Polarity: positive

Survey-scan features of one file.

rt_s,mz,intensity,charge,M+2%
216,603.133,6.3e1,-,-
216,436.171,5.2e1,-,-
216,634.061,3.8e1,-,-
217,608.097,3.3e1,-,-
217,598.154,1.1e1,-,-
217,436.180,5.2e1,-,-
218,579.141,4.3e1,-,-
218,130.158,2.2e1,-,-
218,693.074,6.5e1,-,-
220,112.016,1.2e1,-,-
221,727.198,1.5e1,-,-
221,111.019,3.1e1,-,-
221,114.973,1.3e1,-,-
222,186.956,3.9e1,-,-
222,147.043,2.4e1,-,-
223,128.954,4.2e1,-,-
224,158.004,1.2e1,-,-
225,115.964,1.7e1,-,-
225,145.926,1.5e1,-,-
226,141.958,3.8e1,-,-
226,245.183,1.8e1,-,-
226,156.970,1.2e1,-,-
227,113.967,5.2e1,-,-
227,110.023,1.1e1,-,-
228,597.155,4.2e1,-,-
228,451.131,1.7e1,-,-
229,680.064,4.1e1,-,-
229,177.054,1.8e1,-,-
229,604.120,1.4e1,-,-
229,145.930,1.1e1,-,-
229,207.062,1.6e1,-,-
230,406.165,4.8e1,-,-
230,112.959,1.2e1,-,-
230,111.020,2.8e1,-,-
230,111.985,1.6e1,-,-
231,727.211,3.4e1,-,-
231,338.545,2.6e1,-,-
232,603.127,7.2e1,-,-
232,634.058,6.0e1,-,-
232,635.074,3.9e1,-,-
232,609.106,1.5e1,-,-
232,600.104,3.6e1,-,-
233,579.126,4.7e1,-,-
233,207.141,2.9e1,-,-
233,440.105,2.6e1,-,-
233,619.090,2.6e1,-,-
235,328.037,1.6e1,-,-
235,737.037,1.1e1,-,-
235,659.138,1.6e1,-,-
235,227.161,1.1e1,-,-
236,1274.226,6.9e1,-,-
236,610.526,1.9e1,-,-
236,625.139,1.8e1,-,-
236,667.089,4.8e1,-,-
236,664.566,1.8e1,-,-
238,640.788,1.1e1,-,-
238,111.017,2.4e1,-,-
239,186.957,4.1e1,-,-
239,334.142,2.7e1,-,-
239,112.014,1.6e1,-,-
239,110.014,1.4e1,-,-
240,582.155,3.0e1,-,-
240,339.055,3.5e1,-,-
240,479.958,1.2e1,-,-
240,114.074,1.1e1,-,-
240,171.991,1.1e1,-,-
241,432.004,3.4e1,-,-
241,112.960,1.6e1,-,-
241,435.974,5.2e1,-,-
241,652.812,3.2e1,-,-
241,111.020,2.8e1,-,-
241,352.158,1.5e1,-,-
242,353.048,4.6e1,-,-
242,128.952,4.6e1,-,-
242,209.153,3.8e1,-,-
243,561.036,4.0e1,-,-
243,110.019,1.3e1,-,-
243,115.960,1.0e1,-,-
243,141.960,3.8e1,-,-
243,186.954,3.0e1,-,-
243,452.231,2.4e1,-,-
244,587.138,6.4e1,-,-
244,664.068,1.5e1,-,-
245,451.128,4.2e1,-,-
245,957.132,2.9e1,-,-
245,111.985,1.5e1,-,-
246,787.232,4.7e1,-,-
247,112.016,1.8e1,-,-
247,471.086,3.7e1,-,-
247,447.093,1.6e1,-,-
248,151.038,3.9e1,-,-
248,111.982,1.5e1,-,-
249,773.185,3.8e1,-,-
249,158.000,1.2e1,-,-
250,330.551,2.3e1,-,-
250,618.564,2.0e1,-,-
250,593.122,2.7e1,-,-
250,1153.287,1.8e1,-,-
251,666.092,1.1e1,-,-
251,620.077,1.3e1,-,-
251,338.089,1.2e1,-,-
252,112.957,1.2e1,-,-
252,337.059,2.9e1,-,-
253,597.162,2.3e1,-,-
253,177.055,2.1e1,-,-
253,111.983,1.5e1,-,-
253,110.015,1.1e1,-,-
254,757.221,2.8e1,-,-
254,141.958,3.4e1,-,-
254,110.020,1.3e1,-,-
256,145.929,1.3e1,-,-
257,1211.305,5.6e1,1,47
257,325.045,2.7e1,-,-
257,1189.324,2.1e1,-,-
257,652.069,1.9e1,-,-
258,599.155,3.1e1,-,-
258,529.044,3.0e1,-,-
258,594.142,2.0e1,-,-
258,1783.511,1.9e1,-,-
258,596.682,3.3e1,-,-
258,325.038,3.0e1,-,-
258,648.570,2.0e1,-,-
258,145.936,1.3e1,-,-
259,154.993,1.3e1,-,-
259,611.166,3.0e1,-,-
260,100.507,1.2e1,-,-
261,112.962,1.1e1,-,-
261,186.955,4.1e1,-,-
262,112.016,2.0e1,-,-
263,179.068,5.9e1,-,-
263,395.100,3.6e1,-,-
263,158.003,1.2e1,-,-
264,197.080,4.3e1,-,-
264,810.096,3.9e1,-,-
264,105.034,3.4e1,-,-
264,755.186,3.3e1,-,-
264,772.223,1.7e1,-,-
264,110.015,1.3e1,-,-
265,840.119,3.4e1,-,-
265,159.966,1.2e1,-,-
265,841.131,3.8e1,-,-
265,559.046,3.1e1,-,-
265,177.054,1.5e1,-,-
266,1302.253,6.3e1,-,-
266,819.200,4.6e1,-,-
266,786.194,3.1e1,-,-
266,801.178,3.1e1,-,-
266,540.248,2.0e1,-,-
266,577.142,1.9e1,-,-
266,111.980,1.7e1,-,-
266,651.622,1.7e1,-,-
266,421.067,1.4e1,-,-
267,579.170,6.4e1,-,-
267,577.160,1.4e1,-,-
268,155.029,1.2e1,-,-
268,593.132,1.3e1,-,-
269,128.952,5.3e1,-,-
269,112.959,1.6e1,-,-
269,736.743,2.0e1,3,-
269,111.986,1.7e1,-,-
270,141.960,4.7e1,1,-
270,111.019,4.1e1,-,-
270,611.165,2.9e1,-,-
270,112.020,1.2e1,-,-
271,158.008,2.2e1,-,-
271,115.968,1.3e1,-,-
271,596.169,4.9e1,-,-
271,514.902,1.5e1,-,-
272,596.160,4.6e1,-,-
272,682.129,4.3e1,-,-
272,716.122,1.8e1,-,-
272,143.959,1.1e1,-,-
272,715.135,7.2e1,-,-
272,279.172,7.0e1,-,-
272,579.171,4.8e1,-,-
272,112.963,1.9e1,-,-
272,110.016,1.4e1,-,-
273,182.976,1.4e1,-,-
273,186.956,4.0e1,-,-
273,435.123,2.6e1,-,-
273,100.506,1.3e1,-,-
274,496.212,2.3e1,-,-
274,593.166,2.0e1,-,-
276,169.973,1.4e1,-,-
276,145.926,1.2e1,-,-
276,154.990,1.4e1,-,-
278,461.767,1.6e1,-,-
278,110.014,1.3e1,-,-
279,233.082,1.9e1,-,-
279,577.155,3.0e1,-,-
279,312.128,2.5e1,-,-
279,505.176,1.5e1,-,-
280,323.124,6.1e1,-,-
280,543.178,5.2e1,-,-
280,112.017,1.6e1,-,-
280,538.229,7.0e1,-,-
280,609.183,2.9e1,-,-
281,787.204,6.7e1,-,-
281,111.987,1.7e1,-,-
281,165.056,4.6e1,-,-
